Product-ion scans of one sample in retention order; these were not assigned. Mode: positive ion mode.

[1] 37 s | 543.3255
131.0780 | 32; 158.0915 | 36; 175.1176 | 172; 183.1523 | 71; 211.1441 | 87; 256.1282 | 72; 271.1725 | 67; 343.2337 | 29; 368.2298 | 287; 369.2283 | 29; 385.2578 | 76; 439.2675 | 26; 543.3243 | 999

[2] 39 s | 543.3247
131.0788 | 62; 175.1179 | 146; 183.1475 | 66; 211.1438 | 63; 256.1289 | 79; 271.1746 | 96; 368.2284 | 288; 369.2314 | 70; 513.3177 | 43; 543.3240 | 999

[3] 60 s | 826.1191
188.0695 | 248; 189.0737 | 35; 205.0956 | 125; 206.0999 | 28; 622.0302 | 999; 623.0281 | 132

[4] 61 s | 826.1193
188.0695 | 256; 189.0717 | 39; 203.0503 | 31; 205.0964 | 125; 622.0291 | 999; 623.0323 | 176; 624.0363 | 27

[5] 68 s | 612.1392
142.0179 | 60; 160.0276 | 58; 186.0245 | 172; 204.0356 | 293; 222.0466 | 405; 230.0130 | 44; 248.0275 | 156; 266.0365 | 148; 333.0591 | 80; 333.0959 | 173; 351.0697 | 53; 377.0903 | 89; 379.0675 | 95; 421.0766 | 999; 422.0786 | 200; 423.0760 | 147; 424.0755 | 33; 519.0465 | 36

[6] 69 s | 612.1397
186.0230 | 204; 204.0355 | 346; 222.0460 | 467; 230.0112 | 65; 248.0246 | 267; 266.0337 | 178; 333.0709 | 83; 333.0995 | 129; 334.1013 | 54; 377.0912 | 113; 379.0644 | 52; 407.0927 | 59; 421.0784 | 999; 422.0821 | 144; 423.0715 | 93; 439.0943 | 54

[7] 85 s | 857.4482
175.1156 | 20; 315.1292 | 9; 368.2314 | 53; 369.2325 | 24; 385.2569 | 17; 452.1604 | 8; 742.4222 | 31; 743.4455 | 12; 857.4493 | 999

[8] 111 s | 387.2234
70.0669 | 145; 71.0706 | 36; 131.0796 | 304; 159.0742 | 47; 229.1541 | 999; 230.1575 | 155; 300.1942 | 45

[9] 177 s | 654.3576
147.1096 | 56; 175.1215 | 48; 183.1474 | 72; 203.0867 | 66; 212.1440 | 41; 244.1661 | 194; 316.1642 | 37; 339.1639 | 37; 341.2180 | 718; 342.2179 | 93; 367.1577 | 45; 368.2304 | 181; 369.2315 | 62; 654.3590 | 999

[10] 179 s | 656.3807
129.1016 | 54; 147.1097 | 50; 175.0887 | 88; 195.1061 | 33; 203.0834 | 150; 244.1656 | 439; 245.1678 | 61; 300.1332 | 32; 316.1614 | 51; 323.2025 | 35; 341.2186 | 999; 342.2209 | 198; 347.6663 | 53; 654.3549 | 92; 656.3802 | 502

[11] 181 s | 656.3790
85.0287 | 26; 86.0988 | 34; 147.1114 | 36; 175.0888 | 42; 195.1125 | 39; 203.0805 | 56; 244.1655 | 223; 245.1676 | 75; 310.1781 | 28; 316.1683 | 33; 339.1518 | 51; 341.2169 | 999; 342.2185 | 169; 343.2304 | 22; 347.6647 | 36; 413.2210 | 28; 414.2008 | 25; 656.3788 | 361

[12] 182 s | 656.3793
86.0966 | 39; 167.1197 | 28; 175.0903 | 42; 203.0849 | 106; 213.1229 | 27; 226.1554 | 62; 244.1644 | 278; 245.1712 | 47; 300.1365 | 24; 316.1695 | 60; 323.2048 | 36; 341.2176 | 999; 342.2213 | 160; 343.2217 | 43; 385.2248 | 24; 413.2303 | 25; 454.2986 | 40; 656.3814 | 323

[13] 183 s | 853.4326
185.1644 | 119; 199.0693 | 56; 213.1577 | 95; 231.0838 | 107; 310.1744 | 218; 332.1079 | 54; 425.2105 | 66; 526.2532 | 212; 527.2575 | 67; 544.2551 | 90; 641.2800 | 82; 835.4308 | 61; 853.4287 | 999

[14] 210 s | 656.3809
86.0972 | 28; 126.0568 | 26; 147.0747 | 23; 147.1133 | 42; 175.0867 | 71; 203.0840 | 127; 226.1560 | 25; 244.1646 | 318; 245.1697 | 49; 300.1357 | 31; 316.1655 | 43; 323.2102 | 43; 341.2180 | 999; 342.2199 | 201; 343.2240 | 24; 413.2195 | 23; 454.3000 | 32; 656.3793 | 394

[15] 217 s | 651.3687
110.0721 | 58; 147.0757 | 124; 169.1317 | 220; 185.1610 | 49; 197.1292 | 93; 209.1364 | 59; 213.1585 | 130; 220.1080 | 111; 237.1348 | 91; 244.1278 | 999; 245.1331 | 100; 252.1107 | 52; 310.2132 | 143; 311.2110 | 76; 341.2155 | 124; 381.2820 | 43; 440.2524 | 190; 441.2564 | 45

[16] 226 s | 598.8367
72.0815 | 127; 159.0750 | 436; 175.1190 | 171; 183.1479 | 999; 184.1510 | 117; 187.0709 | 619; 199.1065 | 116; 211.1434 | 571; 241.1186 | 144; 272.1358 | 124; 286.1403 | 167; 300.6741 | 134; 312.1905 | 459; 351.1991 | 110; 456.2692 | 831; 456.7707 | 383; 457.2703 | 144; 583.3220 | 150

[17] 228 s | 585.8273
86.0955 | 219; 173.1273 | 999; 174.1318 | 80; 175.1184 | 136; 183.1472 | 72; 197.1292 | 67; 201.1233 | 448; 229.1176 | 133; 263.1377 | 79; 271.1752 | 71; 314.2010 | 66; 368.2289 | 246; 385.2562 | 190; 429.2328 | 85; 456.2893 | 99; 543.3268 | 330; 544.3265 | 99; 558.0202 | 66

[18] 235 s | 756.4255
101.0695 | 81; 159.0889 | 69; 169.1302 | 108; 197.1307 | 150; 198.1244 | 79; 200.1393 | 93; 226.1173 | 369; 229.1159 | 72; 325.1872 | 298; 361.2163 | 71; 369.1697 | 79; 450.7575 | 60; 490.2604 | 65; 555.2557 | 60; 706.8946 | 219; 707.3871 | 150; 707.8934 | 61; 756.4247 | 999

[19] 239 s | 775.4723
129.1024 | 75; 169.0961 | 424; 230.1502 | 237; 265.1562 | 230; 268.1637 | 316; 269.1656 | 68; 270.1793 | 85; 325.2207 | 82; 336.1919 | 71; 343.2341 | 257; 344.2330 | 55; 433.2440 | 999; 434.2469 | 225; 537.3405 | 62; 546.3301 | 59; 610.3926 | 181; 611.3902 | 71; 775.4739 | 580

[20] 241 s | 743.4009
86.0972 | 361; 173.1265 | 230; 201.1208 | 417; 203.0654 | 355; 298.1348 | 179; 316.1496 | 460; 385.1716 | 999; 385.2536 | 370; 386.1738 | 230; 386.2596 | 177; 403.1808 | 580; 404.1874 | 226; 488.2695 | 175; 498.2543 | 484; 516.2649 | 343; 543.3247 | 218; 671.3945 | 293; 672.3853 | 195

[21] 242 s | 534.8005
104.0523 | 110; 129.1011 | 155; 147.1129 | 132; 153.1021 | 316; 157.1327 | 461; 158.1348 | 111; 173.1273 | 121; 201.1041 | 353; 229.0987 | 340; 244.1638 | 619; 334.1263 | 115; 341.2178 | 999; 342.2250 | 182; 360.1386 | 224; 431.1808 | 221; 432.1820 | 130; 442.7372 | 208; 443.2444 | 157

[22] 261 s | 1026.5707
86.0977 | 28; 129.1019 | 144; 229.1176 | 140; 242.1847 | 85; 257.1618 | 35; 258.1413 | 50; 275.1712 | 63; 358.1606 | 330; 359.1646 | 64; 371.2314 | 46; 372.1768 | 28; 443.2504 | 55; 471.2425 | 120; 501.3414 | 49; 599.3406 | 87; 719.3566 | 37; 790.9478 | 31; 1026.5693 | 999

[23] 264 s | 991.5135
203.0830 | 232; 274.1184 | 452; 316.1496 | 176; 345.1472 | 497; 387.1835 | 176; 432.1884 | 163; 529.2054 | 251; 529.2601 | 235; 547.2187 | 792; 548.2207 | 219; 632.3096 | 242; 660.3043 | 671; 661.3029 | 253; 729.3275 | 335; 747.3351 | 405; 842.4086 | 400; 860.4184 | 279; 991.5157 | 999

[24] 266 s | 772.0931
129.1016 | 337; 136.0747 | 734; 201.1222 | 96; 229.1156 | 183; 235.1430 | 999; 236.1465 | 149; 242.1853 | 120; 258.1456 | 103; 259.0910 | 114; 263.1378 | 697; 264.1427 | 106; 275.1706 | 105; 358.1602 | 242; 362.2058 | 93; 388.2549 | 129; 471.2455 | 77; 501.3398 | 76; 627.8537 | 89

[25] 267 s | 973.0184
86.0968 | 245; 235.1428 | 657; 243.1331 | 250; 245.1844 | 634; 263.1391 | 999; 362.2071 | 310; 620.2935 | 288; 729.3645 | 379; 729.8642 | 309; 733.3770 | 353; 786.4083 | 217; 850.4263 | 696; 850.9269 | 643; 851.4276 | 288; 861.4774 | 223; 906.9666 | 257; 907.4691 | 335; 973.0173 | 700

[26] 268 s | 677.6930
86.0966 | 211; 173.1279 | 999; 175.0881 | 138; 175.1185 | 176; 201.1225 | 958; 203.0856 | 225; 229.1128 | 135; 272.1604 | 661; 274.1194 | 171; 345.1472 | 134; 368.2286 | 323; 385.2553 | 352; 403.1968 | 141; 456.2896 | 260; 474.2384 | 122; 543.3262 | 390; 544.3229 | 158; 671.3857 | 324

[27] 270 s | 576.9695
70.0667 | 133; 120.0806 | 104; 136.0743 | 513; 155.0811 | 330; 183.1489 | 278; 200.1023 | 134; 213.0859 | 200; 217.1330 | 113; 230.1117 | 999; 231.1154 | 104; 240.1704 | 109; 245.1286 | 96; 252.1324 | 174; 299.1329 | 84; 317.1464 | 80; 337.2238 | 433; 365.2196 | 212; 399.2047 | 74

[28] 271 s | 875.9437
183.0768 | 77; 200.1019 | 293; 213.0845 | 88; 230.1123 | 999; 231.1161 | 115; 299.1340 | 70; 301.1515 | 131; 317.1460 | 59; 337.2207 | 118; 365.2182 | 91; 516.2335 | 60; 594.3232 | 212; 595.3218 | 94; 616.3074 | 59; 728.3913 | 88; 838.4399 | 73; 860.4383 | 125; 875.9421 | 122

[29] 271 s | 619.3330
120.0803 | 183; 217.1322 | 72; 219.1480 | 243; 227.1015 | 98; 247.1427 | 137; 289.9425 | 63; 326.1714 | 82; 331.9530 | 93; 351.9573 | 107; 393.9693 | 203; 413.9754 | 132; 415.9714 | 129; 455.9879 | 190; 475.9925 | 213; 477.9895 | 402; 540.0055 | 999; 541.0073 | 82; 558.0157 | 411

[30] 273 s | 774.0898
86.0958 | 68; 129.1013 | 98; 201.1221 | 201; 215.1376 | 57; 229.1180 | 166; 243.1336 | 70; 244.1641 | 328; 341.2176 | 999; 342.2195 | 177; 358.1604 | 167; 399.1498 | 74; 454.3028 | 48; 598.2946 | 78; 598.7963 | 53; 641.2773 | 44; 656.3795 | 87; 719.3612 | 58; 769.4673 | 71

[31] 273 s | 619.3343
120.0800 | 75; 219.1485 | 74; 227.1022 | 33; 247.1425 | 45; 289.9408 | 39; 331.9527 | 86; 351.9601 | 66; 353.9560 | 39; 393.9700 | 171; 413.9761 | 115; 415.9724 | 120; 455.9871 | 171; 457.9795 | 46; 475.9930 | 179; 477.9885 | 341; 540.0050 | 999; 541.0087 | 82; 558.0159 | 334

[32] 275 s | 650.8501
136.0740 | 78; 155.0811 | 73; 173.1277 | 213; 183.1477 | 100; 201.1229 | 452; 213.0865 | 117; 217.1338 | 102; 230.1125 | 999; 231.1155 | 195; 245.1275 | 98; 252.1324 | 119; 300.1907 | 249; 337.2206 | 300; 338.2259 | 86; 365.2174 | 234; 399.2049 | 74; 594.3211 | 160; 609.3412 | 139

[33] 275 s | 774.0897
86.0959 | 88; 129.1001 | 113; 173.1282 | 84; 199.1064 | 63; 201.1224 | 241; 215.1399 | 73; 229.1179 | 261; 230.1147 | 88; 244.1640 | 254; 245.1704 | 73; 341.2180 | 999; 342.2182 | 144; 358.1607 | 145; 399.1487 | 65; 598.2947 | 140; 656.3845 | 92; 719.3547 | 102; 719.8574 | 83

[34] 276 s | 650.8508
70.0652 | 84; 136.0767 | 115; 155.0808 | 87; 173.1268 | 266; 183.1471 | 104; 201.1220 | 396; 213.0851 | 122; 217.1322 | 80; 230.1118 | 999; 231.1168 | 126; 245.1280 | 93; 252.1314 | 113; 300.1910 | 254; 301.1939 | 94; 337.2216 | 326; 365.2158 | 200; 594.3256 | 96; 609.3380 | 116

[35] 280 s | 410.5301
86.0964 | 403; 127.0858 | 270; 128.1063 | 101; 173.1274 | 999; 174.1297 | 122; 175.0894 | 221; 201.1224 | 156; 242.0880 | 188; 248.0877 | 94; 257.0929 | 857; 258.0929 | 106; 293.0847 | 489; 314.1367 | 98; 357.1476 | 154; 357.6523 | 97; 366.1696 | 95; 393.1447 | 188; 402.1490 | 118

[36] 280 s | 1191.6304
272.1595 | 204; 403.1974 | 161; 474.2362 | 290; 527.2622 | 156; 545.2744 | 341; 632.3067 | 184; 729.3251 | 177; 747.3345 | 566; 748.3368 | 199; 842.4082 | 169; 860.4193 | 646; 861.4217 | 247; 929.4410 | 228; 947.4523 | 286; 1042.5264 | 344; 1043.5281 | 176; 1060.5349 | 178; 1191.6302 | 999

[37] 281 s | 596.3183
86.0971 | 428; 132.1011 | 170; 173.1277 | 999; 174.1301 | 122; 175.0878 | 128; 201.1225 | 818; 202.1245 | 88; 203.0827 | 228; 245.1857 | 145; 272.1595 | 672; 273.1603 | 102; 274.1198 | 236; 316.1466 | 86; 345.1434 | 124; 385.1737 | 103; 403.1957 | 116; 474.2343 | 131; 545.2722 | 101

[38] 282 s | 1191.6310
272.1591 | 365; 403.1986 | 200; 456.2271 | 224; 474.2357 | 440; 545.2751 | 471; 632.3079 | 253; 729.3250 | 270; 747.3326 | 744; 748.3405 | 202; 842.4122 | 192; 860.4205 | 688; 861.4214 | 308; 929.4433 | 291; 947.4504 | 328; 1042.5273 | 441; 1043.5312 | 221; 1060.5377 | 181; 1191.6301 | 999

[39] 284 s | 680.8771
86.0964 | 73; 136.0765 | 75; 173.1277 | 119; 182.0803 | 66; 183.1480 | 61; 189.0889 | 87; 201.1233 | 235; 217.0805 | 191; 229.1532 | 999; 230.1539 | 152; 245.1268 | 78; 251.1494 | 97; 272.1627 | 211; 343.1648 | 65; 405.1930 | 71; 441.3050 | 83; 559.2443 | 71; 644.3264 | 66

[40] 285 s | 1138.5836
215.1382 | 231; 233.1481 | 237; 541.2601 | 364; 559.2723 | 999; 560.2725 | 327; 693.3426 | 243; 693.8453 | 238; 728.8621 | 402; 729.3583 | 283; 778.3945 | 499; 778.8976 | 347; 927.4426 | 241; 928.4508 | 274; 945.4586 | 390; 977.4866 | 587; 977.9869 | 518; 978.4915 | 324; 1022.0122 | 231

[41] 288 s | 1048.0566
86.0964 | 71; 247.1103 | 999; 248.1126 | 123; 358.1618 | 67; 360.1956 | 113; 719.3602 | 175; 719.8572 | 122; 775.9023 | 107; 776.4037 | 127; 832.4427 | 72; 832.9561 | 85; 867.9609 | 155; 868.4590 | 127; 868.9665 | 84; 924.5011 | 102; 925.0034 | 136; 925.5123 | 75; 1048.0551 | 115

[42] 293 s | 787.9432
110.0703 | 68; 183.1472 | 98; 187.1432 | 755; 188.1451 | 84; 211.1435 | 178; 215.1397 | 277; 229.1539 | 999; 230.1579 | 119; 247.1098 | 74; 298.1734 | 69; 316.1884 | 63; 393.2467 | 142; 411.2599 | 153; 431.2134 | 68; 496.3529 | 76; 506.3335 | 102; 524.3444 | 111; 787.9439 | 75

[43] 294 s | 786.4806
86.0969 | 50; 110.0709 | 42; 183.1495 | 60; 187.1433 | 673; 188.1447 | 88; 211.1439 | 65; 215.1390 | 318; 217.0795 | 46; 229.1537 | 999; 230.1594 | 117; 247.1086 | 62; 298.1759 | 50; 316.1847 | 59; 411.2611 | 52; 431.2103 | 58; 439.2909 | 46; 530.2802 | 44; 786.4824 | 75

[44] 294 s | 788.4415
110.0697 | 50; 159.0911 | 50; 183.1481 | 49; 187.1436 | 653; 188.1473 | 89; 211.1450 | 46; 215.1377 | 204; 216.1406 | 49; 229.1539 | 999; 230.1547 | 115; 251.1485 | 53; 298.1743 | 49; 316.1514 | 46; 316.1844 | 74; 431.2179 | 99; 494.2351 | 56; 530.2827 | 47; 788.4359 | 85

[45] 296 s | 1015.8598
173.0908 | 384; 199.1064 | 232; 231.0968 | 999; 233.1483 | 677; 268.1290 | 151; 304.1855 | 264; 312.1920 | 152; 344.1809 | 492; 369.1761 | 214; 441.2325 | 195; 512.2732 | 197; 542.2816 | 175; 611.3416 | 170; 637.3564 | 145; 655.3690 | 230; 698.3528 | 146; 983.5409 | 192; 984.5339 | 175

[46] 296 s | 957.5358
197.1259 | 148; 226.1184 | 211; 296.1937 | 186; 340.1611 | 310; 453.2474 | 379; 545.7988 | 148; 583.3168 | 169; 593.3201 | 999; 593.8217 | 666; 594.3246 | 366; 594.8229 | 168; 603.3184 | 263; 635.3499 | 240; 638.3529 | 238; 653.3640 | 759; 654.3643 | 337; 834.4750 | 165; 933.5381 | 192

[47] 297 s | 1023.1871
171.1112 | 78; 173.0914 | 109; 199.1063 | 113; 203.1021 | 154; 231.0970 | 999; 233.1484 | 404; 234.1545 | 74; 286.1749 | 84; 304.1847 | 124; 344.1797 | 360; 345.1819 | 77; 369.1772 | 72; 426.2346 | 104; 542.2822 | 85; 655.3636 | 120; 869.9420 | 97; 870.4505 | 103; 913.4573 | 96

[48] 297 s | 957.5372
169.1320 | 140; 197.1277 | 159; 226.1172 | 211; 296.1972 | 235; 340.1625 | 336; 425.2498 | 156; 453.2456 | 413; 583.3247 | 204; 593.3205 | 999; 593.8214 | 638; 594.3246 | 369; 603.3163 | 194; 635.3521 | 140; 636.3358 | 171; 638.3489 | 246; 653.3622 | 639; 654.3663 | 191; 834.4819 | 146

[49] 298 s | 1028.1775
86.0975 | 75; 173.0936 | 73; 199.1081 | 69; 203.1022 | 299; 215.1375 | 63; 231.0959 | 999; 232.0977 | 135; 233.1484 | 283; 294.1820 | 82; 304.1855 | 102; 326.1706 | 63; 344.1840 | 342; 345.1837 | 56; 913.7762 | 104; 914.1132 | 91; 914.4490 | 100; 951.4751 | 93; 1028.1764 | 118

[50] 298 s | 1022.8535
173.0937 | 167; 199.1051 | 114; 203.1008 | 237; 215.1393 | 71; 231.0964 | 999; 232.1005 | 75; 233.1495 | 339; 268.1305 | 80; 294.1850 | 74; 304.1901 | 84; 344.1839 | 304; 345.1403 | 81; 427.2223 | 80; 441.2389 | 87; 527.2850 | 91; 637.3510 | 104; 655.3712 | 92; 913.4521 | 77

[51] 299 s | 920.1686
166.0530 | 402; 227.1041 | 245; 265.1205 | 618; 296.1968 | 262; 326.1705 | 316; 340.1603 | 388; 342.1798 | 206; 453.2448 | 629; 455.2614 | 295; 491.2171 | 999; 492.2191 | 266; 583.3254 | 765; 584.3228 | 254; 636.3395 | 231; 638.3471 | 335; 653.3640 | 847; 654.3686 | 273; 809.4191 | 190

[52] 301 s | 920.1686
166.0520 | 319; 226.1162 | 215; 227.1009 | 335; 265.1205 | 565; 296.1942 | 188; 326.1716 | 268; 340.1615 | 453; 453.2441 | 513; 455.2640 | 255; 491.2172 | 999; 492.2221 | 277; 583.3232 | 783; 584.3253 | 355; 635.3491 | 247; 636.3378 | 208; 638.3505 | 425; 653.3627 | 839; 654.3644 | 377

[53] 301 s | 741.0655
86.0957 | 73; 110.0698 | 52; 199.0706 | 78; 201.1211 | 103; 203.1015 | 280; 216.0949 | 116; 229.1540 | 999; 230.1570 | 123; 231.0957 | 129; 285.1158 | 79; 303.1290 | 82; 318.1253 | 72; 335.1514 | 56; 480.1726 | 55; 515.2126 | 49; 622.0345 | 53; 709.3348 | 46; 729.3419 | 55

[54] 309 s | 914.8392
199.1071 | 202; 226.1170 | 210; 227.1022 | 645; 249.1252 | 276; 326.1714 | 446; 340.1593 | 373; 342.1807 | 214; 453.2443 | 460; 455.2636 | 268; 475.2225 | 999; 476.2244 | 226; 583.3245 | 971; 584.3265 | 310; 635.3517 | 243; 638.3516 | 293; 653.3607 | 889; 654.3633 | 273; 908.4921 | 198

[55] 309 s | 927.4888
173.1284 | 409; 226.1184 | 672; 227.1023 | 337; 326.1702 | 204; 340.1608 | 999; 341.1653 | 237; 425.2501 | 380; 453.2446 | 614; 454.2484 | 178; 475.2235 | 544; 540.2761 | 201; 636.3405 | 147; 653.3622 | 514; 860.4462 | 459; 860.7822 | 704; 861.1165 | 606; 861.4539 | 467; 861.7828 | 239

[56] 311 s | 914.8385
199.1066 | 225; 226.1182 | 210; 227.1018 | 767; 249.1260 | 277; 326.1710 | 484; 340.1612 | 421; 342.1812 | 261; 453.2468 | 562; 455.2639 | 355; 475.2221 | 945; 476.2250 | 257; 583.3242 | 999; 584.3267 | 342; 635.3514 | 213; 638.3513 | 349; 653.3624 | 769; 654.3658 | 268; 809.4227 | 177

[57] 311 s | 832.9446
169.1329 | 229; 227.1004 | 264; 292.1293 | 129; 310.1388 | 262; 326.1696 | 127; 342.1818 | 137; 381.2127 | 416; 409.2090 | 999; 410.2128 | 231; 455.2635 | 196; 475.2219 | 301; 480.2823 | 276; 508.2772 | 937; 509.2778 | 216; 583.3242 | 565; 584.3282 | 189; 607.3456 | 246; 809.4180 | 120

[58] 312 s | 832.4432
169.1326 | 421; 227.1020 | 337; 249.1268 | 184; 310.1387 | 389; 342.1807 | 195; 381.2114 | 474; 409.2081 | 999; 410.2116 | 245; 455.2663 | 260; 475.2205 | 512; 480.2801 | 290; 508.2775 | 996; 509.2776 | 304; 555.3328 | 188; 583.3230 | 761; 584.3273 | 246; 607.3456 | 320; 608.3480 | 187

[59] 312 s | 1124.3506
199.1079 | 137; 227.1009 | 593; 249.1265 | 141; 296.1955 | 222; 326.1729 | 403; 342.1851 | 148; 455.2640 | 186; 472.2931 | 171; 475.2223 | 999; 476.2245 | 224; 583.3242 | 758; 584.3270 | 305; 638.3508 | 304; 639.3560 | 130; 728.3993 | 155; 1032.6189 | 158; 1057.5463 | 368; 1058.5469 | 189

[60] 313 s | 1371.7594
227.1037 | 191; 326.1701 | 249; 340.1649 | 181; 453.2500 | 152; 455.2653 | 150; 475.2215 | 999; 476.2267 | 258; 583.3230 | 365; 584.3256 | 149; 603.2808 | 126; 636.3483 | 131; 638.3497 | 209; 653.3593 | 593; 654.3602 | 211; 1032.6105 | 153; 1057.5394 | 739; 1058.5457 | 573; 1059.5400 | 124

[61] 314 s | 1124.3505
197.1270 | 170; 199.1070 | 191; 227.1017 | 571; 249.1259 | 214; 296.1945 | 207; 326.1714 | 468; 342.1802 | 201; 455.2644 | 305; 472.2920 | 169; 475.2219 | 999; 476.2258 | 214; 583.3242 | 994; 584.3282 | 343; 620.3427 | 174; 638.3516 | 352; 728.3906 | 190; 1057.5428 | 340; 1058.5422 | 234

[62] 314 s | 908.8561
227.1006 | 999; 296.1958 | 234; 326.1712 | 467; 340.1609 | 459; 342.1820 | 301; 425.2520 | 231; 453.2443 | 428; 455.2657 | 346; 457.2647 | 905; 458.2701 | 241; 583.3249 | 860; 584.3304 | 215; 635.3530 | 211; 638.3510 | 321; 653.3630 | 909; 654.3664 | 239; 809.4222 | 204; 834.4743 | 212

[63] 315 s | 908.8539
197.1272 | 261; 199.1072 | 290; 226.1159 | 330; 227.1010 | 801; 231.1697 | 297; 326.1716 | 567; 340.1600 | 503; 342.1805 | 287; 425.2495 | 267; 453.2484 | 547; 455.2638 | 388; 457.2669 | 945; 583.3238 | 999; 584.3270 | 413; 635.3499 | 265; 638.3507 | 464; 653.3628 | 784; 654.3661 | 241

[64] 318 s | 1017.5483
197.1269 | 310; 201.1239 | 420; 227.1028 | 490; 249.1261 | 230; 296.1994 | 306; 300.1889 | 821; 326.1694 | 371; 342.1790 | 239; 395.2644 | 234; 455.2640 | 230; 472.2867 | 184; 475.2224 | 999; 476.2207 | 205; 583.3229 | 910; 584.3301 | 257; 638.3530 | 394; 809.4240 | 242; 908.4936 | 198

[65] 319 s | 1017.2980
173.1289 | 238; 197.1283 | 279; 199.1057 | 200; 201.1230 | 777; 227.1012 | 880; 249.1267 | 293; 296.1945 | 281; 300.1918 | 864; 326.1699 | 445; 340.1618 | 206; 342.1835 | 362; 409.2401 | 249; 455.2681 | 346; 475.2207 | 994; 537.3035 | 269; 583.3244 | 999; 584.3303 | 399; 638.3506 | 527

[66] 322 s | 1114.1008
227.1013 | 573; 249.1274 | 196; 326.1714 | 388; 342.1821 | 169; 365.2180 | 190; 453.2433 | 182; 455.2656 | 311; 475.2219 | 999; 476.2227 | 257; 583.3245 | 823; 584.3271 | 286; 638.3524 | 298; 728.3902 | 406; 729.3914 | 172; 891.4551 | 226; 1032.6119 | 255; 1057.5389 | 386; 1058.5527 | 172

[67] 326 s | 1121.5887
136.0747 | 197; 159.0896 | 154; 385.2555 | 999; 386.2566 | 191; 456.2913 | 346; 543.3248 | 391; 671.3856 | 245; 742.4193 | 262; 802.4292 | 376; 802.9349 | 229; 803.4288 | 142; 857.4514 | 498; 858.4514 | 179; 903.4645 | 145; 939.4896 | 143; 970.5328 | 384; 971.5399 | 223; 1083.6215 | 229

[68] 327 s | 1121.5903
159.0905 | 216; 286.1391 | 302; 385.2559 | 999; 386.2578 | 346; 456.2938 | 392; 543.3263 | 373; 671.3832 | 286; 742.4282 | 271; 754.4424 | 231; 802.4261 | 282; 802.9284 | 270; 825.4926 | 196; 857.4452 | 519; 858.4489 | 265; 903.4707 | 221; 970.5370 | 388; 971.5345 | 243; 1083.6023 | 179

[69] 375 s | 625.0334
393.9696 | 23; 455.9867 | 21; 475.9921 | 26; 477.9873 | 44; 540.0058 | 110; 558.0160 | 43; 622.0290 | 999; 623.0322 | 170

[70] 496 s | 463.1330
167.0555 | 66; 207.0281 | 117; 223.0623 | 612; 224.0622 | 117; 225.0422 | 736; 226.0417 | 228; 227.0244 | 50; 227.0414 | 55; 267.0022 | 48; 281.0496 | 216; 283.0258 | 50; 285.0084 | 153; 297.0794 | 76; 299.0607 | 999; 300.0632 | 228; 301.0579 | 81; 355.0698 | 146; 356.0621 | 55

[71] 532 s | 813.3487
150.9987 | 100; 184.0728 | 999; 185.0755 | 36; 207.9965 | 39; 257.0236 | 41; 267.2693 | 26; 341.3050 | 51; 437.2882 | 102; 459.2715 | 94; 460.2792 | 35; 477.2823 | 139; 519.2936 | 109; 520.2949 | 34; 557.3437 | 30; 579.3160 | 116; 580.3192 | 35; 629.5629 | 23; 813.3561 | 104

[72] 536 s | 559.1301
223.0634 | 85; 224.0639 | 30; 225.0422 | 59; 225.0639 | 59; 227.0420 | 62; 285.0037 | 26; 287.0085 | 47; 299.0572 | 49; 300.0609 | 30; 301.0605 | 62; 301.2112 | 27; 355.0737 | 65; 356.0673 | 30; 357.0717 | 106; 358.0656 | 51; 559.1313 | 999

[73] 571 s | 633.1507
223.0625 | 74; 224.0611 | 39; 225.0446 | 41; 225.0626 | 43; 283.0494 | 33; 285.0072 | 51; 286.0094 | 43; 287.0058 | 49; 299.0584 | 57; 301.0573 | 76; 302.0601 | 32; 355.0680 | 98; 356.0686 | 81; 357.0674 | 177; 358.0688 | 57; 361.0315 | 37; 373.1002 | 36; 633.1525 | 999

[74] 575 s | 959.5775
282.2794 | 15; 335.2574 | 10; 681.3485 | 55; 682.3466 | 21; 905.7574 | 23; 959.5709 | 999

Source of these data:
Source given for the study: food metagenome
MS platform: maXis
Method: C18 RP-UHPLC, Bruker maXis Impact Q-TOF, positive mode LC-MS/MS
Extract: ethanol
Material: food and beverage
Project: Global Foodomics dataset 3500
